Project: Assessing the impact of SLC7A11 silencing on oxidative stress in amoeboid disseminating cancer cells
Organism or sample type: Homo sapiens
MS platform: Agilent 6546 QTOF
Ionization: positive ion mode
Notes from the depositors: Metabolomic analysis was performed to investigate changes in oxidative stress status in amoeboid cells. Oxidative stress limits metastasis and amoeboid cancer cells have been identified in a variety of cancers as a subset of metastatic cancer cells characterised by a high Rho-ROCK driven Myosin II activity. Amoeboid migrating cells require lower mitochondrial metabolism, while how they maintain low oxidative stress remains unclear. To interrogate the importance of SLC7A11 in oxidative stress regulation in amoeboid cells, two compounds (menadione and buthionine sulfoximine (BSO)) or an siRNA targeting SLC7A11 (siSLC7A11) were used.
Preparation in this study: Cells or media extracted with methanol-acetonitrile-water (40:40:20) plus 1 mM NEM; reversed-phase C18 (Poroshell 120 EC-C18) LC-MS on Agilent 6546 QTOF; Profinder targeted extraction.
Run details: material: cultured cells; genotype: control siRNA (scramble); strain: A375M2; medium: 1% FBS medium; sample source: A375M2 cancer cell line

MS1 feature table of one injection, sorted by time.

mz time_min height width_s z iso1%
261.128 12.25 3.5e3 14 - -
335.099 12.27 3.8e3 13 - -
398.873 12.27 3.8e3 17 - -
105.953 12.27 3.2e3 11 - -
830.728 12.27 3.0e3 11 - -
632.778 12.29 4.2e3 11 - -
236.910 12.29 3.3e3 9 - -
946.760 12.29 3.2e3 8 - -
846.696 12.34 4.0e3 11 - -
345.187 12.34 3.8e3 13 - -
1038.623 12.35 3.4e3 13 - -
615.399 12.37 6.2e3 5 - -
637.381 12.37 5.2e3 5 - -
293.133 12.37 4.7e3 16 - -
309.166 12.39 3.5e3 15 - -
100.963 12.39 3.0e3 7 - -
251.124 12.40 4.6e3 11 - -
922.023 12.40 3.3e3 10 - -
218.910 12.42 4.5e3 31 - -
824.709 12.42 4.2e3 33 - -
472.790 12.42 3.4e3 10 - -
1088.611 12.42 2.9e3 11 - -
200.899 12.42 2.6e3 9 - -
610.811 12.44 4.8e3 18 - -
201.101 12.44 3.8e3 40 - -
302.890 12.44 3.3e3 12 - -
808.748 12.45 3.3e3 10 - -
255.943 12.47 3.0e3 9 - -
1016.635 12.47 2.9e3 13 - -
243.278 12.49 6.9e3 6 - -
329.191 12.49 4.6e3 10 - -
1006.685 12.49 3.9e3 8 - -
569.311 12.49 3.6e3 9 - -
372.869 12.50 4.9e3 128 - -
594.835 12.50 3.6e3 18 - -
353.191 12.50 3.6e3 5 - -
102.942 12.52 5.3e3 98 - -
648.748 12.52 4.4e3 28 - -
335.098 12.52 3.6e3 6 - -
217.103 12.52 3.2e3 8 - -
676.746 12.55 4.0e3 14 - -
1022.340 12.57 5.9e3 11 - -
349.180 12.57 3.6e3 19 - -
1022.639 12.59 6.5e3 15 - -
374.914 12.59 4.5e3 76 - -
419.084 12.59 3.9e3 12 - -
764.784 12.59 3.6e3 32 - -
305.154 12.59 3.2e3 11 - -
396.896 12.60 5.3e3 46 - -
1299.673 12.60 5.2e3 7 - -
929.680 12.60 4.9e3 7 - -
1138.597 12.60 4.8e3 41 - -
929.400 12.60 4.5e3 20 - -
1155.807 12.60 3.7e3 10 - -
786.763 12.62 4.4e3 72 - -
890.660 12.62 3.0e3 5 - -
984.712 12.62 3.0e3 10 - -
626.767 12.64 5.5e3 109 - -
249.108 12.64 3.7e3 5 - -
572.855 12.64 3.4e3 23 - -
1460.203 12.64 3.4e3 5 - -
416.833 12.64 3.2e3 5 - -
1278.407 12.64 3.0e3 5 - -
1138.260 12.65 6.2e3 14 - -
1136.169 12.65 6.2e3 5 - -
1278.289 12.65 6.0e3 19 - -
1022.840 12.65 5.9e3 33 - -
1460.476 12.65 5.0e3 20 - -
1278.303 12.65 5.0e3 14 - -
670.732 12.65 4.7e3 79 - -
1024.842 12.65 4.2e3 8 - -
1040.027 12.65 3.9e3 11 - -
475.248 12.67 6.9e3 4 - -
1135.698 12.67 5.5e3 19 3 195
1022.237 12.67 5.3e3 17 2 169
410.816 12.67 5.1e3 91 - -
1135.596 12.67 4.8e3 20 3 216
1277.414 12.67 4.6e3 20 2 197
929.770 12.67 4.5e3 11 - -
1022.952 12.67 4.5e3 12 - -
929.855 12.67 4.3e3 8 - -
852.205 12.67 3.9e3 9 - -
802.735 12.67 3.7e3 13 - -
200.937 12.67 3.6e3 15 - -
912.640 12.67 3.5e3 15 - -
546.791 12.67 3.0e3 5 - -
1138.591 12.69 5.5e3 9 - -
1277.533 12.69 5.2e3 13 2 128
1299.789 12.69 4.1e3 17 - -
1160.484 12.69 3.9e3 9 - -
1277.691 12.69 3.7e3 7 2 171
1044.630 12.69 3.7e3 13 - -
121.050 12.69 3.5e3 7 - -
868.673 12.69 3.4e3 28 - -
1277.669 12.70 6.5e3 30 2 100
929.670 12.70 6.4e3 14 - -
929.583 12.70 6.4e3 20 - -
1138.707 12.70 5.4e3 8 - -
929.487 12.70 5.3e3 18 - -
1300.025 12.70 5.1e3 7 - -
1024.638 12.70 4.6e3 24 - -
1155.362 12.70 4.4e3 8 3 138
1140.814 12.70 4.0e3 9 - -
1485.477 12.70 4.0e3 7 - -
1280.541 12.70 3.9e3 23 - -
1135.712 12.72 6.9e3 10 3 149
1136.279 12.72 5.9e3 8 - -
1277.547 12.72 5.8e3 27 2 115
929.760 12.72 4.8e3 18 - -
1300.171 12.72 4.4e3 14 - -
1280.413 12.72 4.2e3 12 - -
931.580 12.72 4.1e3 9 - -
1024.720 12.72 3.7e3 5 - -
1340.508 12.72 3.0e3 6 - -
1022.656 12.74 5.8e3 9 - -
1138.485 12.74 5.4e3 35 - -
1460.188 12.74 4.9e3 17 - -
1155.484 12.74 4.8e3 16 - -
1460.341 12.74 4.4e3 4 - -
1157.929 12.74 4.2e3 12 - -
802.729 12.74 3.9e3 37 - -
1302.407 12.74 3.6e3 6 - -
1136.392 12.75 4.2e3 28 - -
1138.817 12.75 4.0e3 20 - -
1188.774 12.75 3.8e3 5 - -
1158.028 12.75 3.7e3 8 - -
830.732 12.75 3.5e3 33 - -
931.855 12.77 4.2e3 13 - -
1282.664 12.77 4.1e3 4 - -
1155.370 12.77 3.8e3 26 - -
1485.319 12.77 3.3e3 8 - -
1283.161 12.77 3.0e3 7 - -
1277.809 12.79 6.9e3 18 - -
1136.163 12.79 6.4e3 33 - -
1022.334 12.79 6.2e3 17 - -
1138.375 12.79 5.2e3 22 - -
1300.045 12.79 4.9e3 13 - -
1140.139 12.79 4.2e3 7 - -
1299.919 12.79 4.0e3 16 2 84
930.034 12.79 3.9e3 16 - -
808.742 12.79 3.6e3 10 - -
1278.547 12.79 3.2e3 14 - -
1302.518 12.79 3.1e3 5 - -
348.849 12.79 3.1e3 9 - -
1024.936 12.80 5.8e3 6 - -
416.833 12.80 4.4e3 10 - -
1299.931 12.80 3.9e3 13 2 87
1459.904 12.80 3.6e3 16 - -
1155.263 12.80 3.3e3 23 - -
929.947 12.80 3.3e3 9 - -
610.803 12.82 6.8e3 121 - -
1136.491 12.82 5.4e3 20 - -
1024.736 12.82 4.5e3 33 - -
648.749 12.84 5.2e3 86 - -
1155.698 12.85 4.7e3 23 - -
1138.695 12.85 3.9e3 24 - -
1136.260 12.87 7.1e3 13 - -
632.794 12.87 4.9e3 7 - -
1460.337 12.87 4.4e3 18 - -
121.050 12.87 3.8e3 41 - -
1135.800 12.89 4.6e3 11 - -
1277.653 12.90 4.1e3 13 2 138
846.693 12.90 3.7e3 7 - -
616.822 12.90 3.4e3 20 - -
922.003 12.92 5.4e3 48 - -
572.856 12.92 4.6e3 25 - -
1135.712 12.92 4.2e3 7 - -
1135.936 12.94 6.0e3 18 - -
1277.927 12.94 4.5e3 50 - -
1299.667 12.94 4.3e3 21 - -
929.860 12.94 3.6e3 6 - -
1024.621 12.94 3.1e3 18 - -
1140.583 12.94 2.9e3 6 - -
1283.288 12.95 3.7e3 7 - -
1155.486 12.97 5.7e3 18 - -
295.150 12.97 5.2e3 15 - -
359.201 12.97 4.6e3 4 - -
654.771 12.97 4.3e3 17 - -
1277.553 12.97 4.1e3 23 2 94
1460.630 12.97 3.6e3 22 - -
830.725 12.97 3.6e3 31 - -
218.909 12.99 5.0e3 123 - -
1299.918 12.99 3.8e3 8 - -
1305.283 12.99 3.5e3 10 - -
236.908 13.00 5.4e3 8 - -
1278.181 13.00 4.4e3 12 - -
1022.647 13.00 4.1e3 67 - -
929.587 13.00 4.0e3 10 - -
472.789 13.00 3.9e3 41 - -
1022.240 13.00 3.9e3 14 2 139
207.173 13.00 3.4e3 7 - -
279.155 13.00 3.0e3 9 - -
1022.445 13.02 7.0e3 10 - -
1136.031 13.02 5.6e3 8 - -
1135.827 13.02 4.2e3 19 - -
1136.487 13.02 3.9e3 23 - -
1022.333 13.02 3.8e3 19 - -
1460.200 13.02 3.8e3 7 - -
1024.836 13.02 3.2e3 13 - -
414.839 13.02 2.9e3 9 - -
403.229 13.04 6.8e3 4 - -
224.905 13.05 4.1e3 27 - -
929.490 13.05 4.1e3 12 - -
929.499 13.05 4.0e3 8 - -
764.785 13.07 3.6e3 30 - -
398.873 13.09 3.7e3 26 - -
868.674 13.09 3.5e3 22 - -
648.755 13.09 3.3e3 6 - -
1277.668 13.10 5.1e3 22 - -
1022.733 13.10 4.5e3 12 - -
1138.375 13.10 3.7e3 10 - -
1186.470 13.10 3.0e3 13 - -
200.936 13.10 2.7e3 7 - -
518.795 13.10 2.6e3 6 - -
610.811 13.12 4.6e3 8 - -
676.753 13.12 3.6e3 14 - -
311.311 13.12 3.1e3 7 - -
1280.665 13.12 3.1e3 15 - -
638.799 13.12 2.9e3 36 - -
200.928 13.12 2.8e3 20 - -
896.680 13.12 2.7e3 10 - -
447.253 13.14 6.2e3 6 - -
428.840 13.14 3.8e3 11 - -
808.746 13.14 3.4e3 61 - -
1155.820 13.14 3.0e3 11 - -
252.863 13.17 5.5e3 95 - -
1022.549 13.17 4.1e3 8 - -
353.341 13.17 4.0e3 16 - -
1044.636 13.17 3.1e3 14 - -
491.279 13.19 7.1e3 5 - -
521.326 13.19 5.3e3 22 - -
852.710 13.19 3.0e3 16 - -
158.968 13.20 5.4e3 78 - -
1299.922 13.20 3.7e3 9 - -
484.824 13.20 3.2e3 16 - -
604.788 13.22 5.2e3 34 - -
1050.646 13.22 3.2e3 7 - -
353.347 13.24 5.4e3 20 - -
352.933 13.24 3.3e3 10 - -
362.239 13.24 3.1e3 6 - -
1138.578 13.24 2.9e3 22 - -
394.851 13.25 6.3e3 201 - -
396.886 13.25 6.3e3 88 - -
535.304 13.25 4.2e3 5 - -
1135.596 13.25 4.0e3 12 - -
824.712 13.25 3.2e3 14 - -
200.899 13.27 4.0e3 6 - -
846.691 13.29 3.4e3 26 - -
874.693 13.29 3.2e3 30 - -
1155.479 13.30 3.6e3 22 - -
481.258 13.30 2.8e3 12 - -
331.214 13.32 6.7e3 4 - -
126.054 13.32 3.7e3 11 - -
304.872 13.32 3.4e3 29 - -
432.254 13.32 2.9e3 8 - -
1278.298 13.34 3.1e3 21 - -
229.140 13.34 2.8e3 17 - -
216.920 13.34 2.7e3 9 - -
202.179 13.35 4.1e3 146 - -
403.228 13.35 3.8e3 18 - -
594.843 13.35 3.1e3 9 - -
1022.340 13.37 4.3e3 20 - -
610.814 13.39 3.6e3 8 - -
1278.177 13.39 2.7e3 10 - -
1277.800 13.40 4.3e3 43 - -
594.837 13.40 4.2e3 67 - -
1022.737 13.40 3.0e3 16 - -
362.239 13.42 3.9e3 31 - -
572.852 13.42 2.9e3 7 - -
802.729 13.42 2.8e3 82 - -
1136.038 13.44 4.6e3 12 - -
1280.531 13.44 3.2e3 11 - -
140.001 13.44 3.0e3 13 - -
388.837 13.45 2.7e3 10 - -
1135.821 13.47 3.6e3 26 - -
846.688 13.47 3.5e3 61 - -
158.968 13.49 5.3e3 55 - -
462.838 13.49 4.5e3 90 - -
588.829 13.49 4.3e3 11 - -
416.833 13.49 3.8e3 19 - -
351.175 13.49 2.6e3 6 - -
357.345 13.50 4.4e3 8 - -
266.926 13.50 3.4e3 33 - -
373.218 13.50 2.9e3 4 - -
676.747 13.52 3.9e3 113 - -
100.963 13.52 3.7e3 73 - -
481.260 13.52 3.2e3 7 - -
660.779 13.52 3.1e3 33 - -
616.822 13.52 2.8e3 14 - -
1277.648 13.54 2.7e3 5 - -
1136.049 13.55 3.6e3 6 - -
236.909 13.57 4.9e3 29 - -
224.885 13.59 3.3e3 25 - -
824.703 13.59 3.0e3 30 - -
257.976 13.59 2.7e3 11 - -
247.203 13.59 2.6e3 16 - -
475.322 13.60 5.8e3 20 - -
215.920 13.60 3.2e3 48 - -
174.877 13.62 4.5e3 77 - -
410.816 13.62 4.5e3 54 - -
126.054 13.62 4.4e3 35 - -
176.979 13.62 4.0e3 38 - -
1136.146 13.62 3.3e3 15 - -
698.730 13.62 3.1e3 37 - -
200.899 13.64 3.3e3 39 - -
304.298 13.65 6.1e3 15 - -
118.946 13.65 5.7e3 117 - -
572.857 13.65 4.1e3 50 - -
786.761 13.67 4.6e3 24 - -
419.085 13.67 4.5e3 76 - -
616.819 13.67 3.4e3 114 - -
1110.578 13.67 2.8e3 12 - -
922.010 13.69 4.0e3 23 - -
387.233 13.69 3.6e3 23 - -
355.366 13.69 3.3e3 12 - -
1136.163 13.69 3.2e3 13 - -
670.741 13.69 2.8e3 10 - -
459.254 13.70 5.2e3 6 - -
852.704 13.70 3.7e3 12 - -
868.677 13.70 3.5e3 31 - -
331.207 13.70 3.1e3 5 - -
311.267 13.72 5.1e3 5 - -
626.769 13.72 5.0e3 53 - -
1022.540 13.72 3.2e3 8 - -
374.914 13.74 4.4e3 33 - -
874.688 13.74 2.8e3 23 - -
396.895 13.75 6.6e3 102 - -
503.279 13.75 6.5e3 8 - -
638.802 13.75 3.2e3 112 - -
764.783 13.75 2.8e3 54 - -
394.840 13.75 2.8e3 13 - -
824.714 13.77 4.5e3 75 - -
566.847 13.77 4.0e3 12 - -
200.936 13.77 3.9e3 48 - -
547.306 13.77 3.4e3 11 - -
546.790 13.77 3.4e3 63 - -
802.736 13.77 3.0e3 8 - -
216.920 13.77 2.6e3 45 - -
255.943 13.79 4.4e3 116 - -
594.837 13.79 3.9e3 54 - -
472.790 13.79 3.7e3 95 - -
352.933 13.79 3.3e3 12 - -
481.258 13.79 2.9e3 28 - -
912.640 13.79 2.8e3 50 - -
604.789 13.80 4.4e3 56 - -
1277.781 13.80 2.9e3 6 - -
524.811 13.80 2.7e3 27 - -
226.179 13.82 4.2e3 5 - -
198.184 13.82 3.9e3 4 - -
852.709 13.82 3.6e3 33 - -
181.930 13.82 2.8e3 8 - -
396.897 13.84 4.5e3 8 - -
416.835 13.84 4.3e3 82 - -
332.884 13.85 2.8e3 10 - -
311.311 13.87 5.0e3 35 - -
676.750 13.87 4.6e3 104 - -
579.367 13.87 4.3e3 25 - -
1277.666 13.87 3.3e3 13 - -
220.944 13.87 3.0e3 55 - -
410.821 13.87 3.0e3 8 - -
786.765 13.89 3.7e3 49 - -
698.725 13.89 2.8e3 11 - -
664.717 13.89 2.6e3 14 - -
263.123 13.92 4.2e3 12 - -
682.765 13.92 3.8e3 23 - -
220.921 13.92 2.8e3 7 - -
608.761 13.92 2.7e3 11 - -
471.180 13.95 6.9e3 5 - -
388.837 13.99 3.1e3 31 - -
896.678 13.99 2.6e3 23 - -
182.926 14.00 2.9e3 18 - -
176.979 14.02 4.3e3 67 - -
626.777 14.02 3.3e3 5 - -
1022.441 14.02 2.7e3 13 - -
846.699 14.02 2.6e3 24 - -
304.872 14.04 2.9e3 16 - -
118.085 14.04 2.6e3 22 - -
632.786 14.05 5.5e3 68 - -
221.188 14.05 4.4e3 25 - -
1136.040 14.05 3.9e3 8 - -
199.940 14.05 2.7e3 74 - -
1132.563 14.05 2.6e3 10 - -
440.858 14.07 6.3e3 182 - -
654.771 14.07 5.7e3 15 - -
396.884 14.07 4.3e3 27 - -
331.209 14.07 3.4e3 24 - -
220.922 14.07 2.9e3 18 - -
648.750 14.09 4.3e3 68 - -
237.184 14.09 3.4e3 9 - -
104.106 14.09 3.3e3 6 - -
921.993 14.09 2.9e3 8 - -
126.054 14.09 2.7e3 7 - -
233.890 14.10 3.4e3 30 - -
282.891 14.14 6.7e3 97 - -
518.792 14.14 3.9e3 35 - -
110.008 14.15 7.0e3 92 - -
648.740 14.15 3.4e3 8 - -
247.204 14.17 4.4e3 22 - -
342.833 14.17 3.5e3 24 - -
354.344 14.19 2.7e3 7 - -
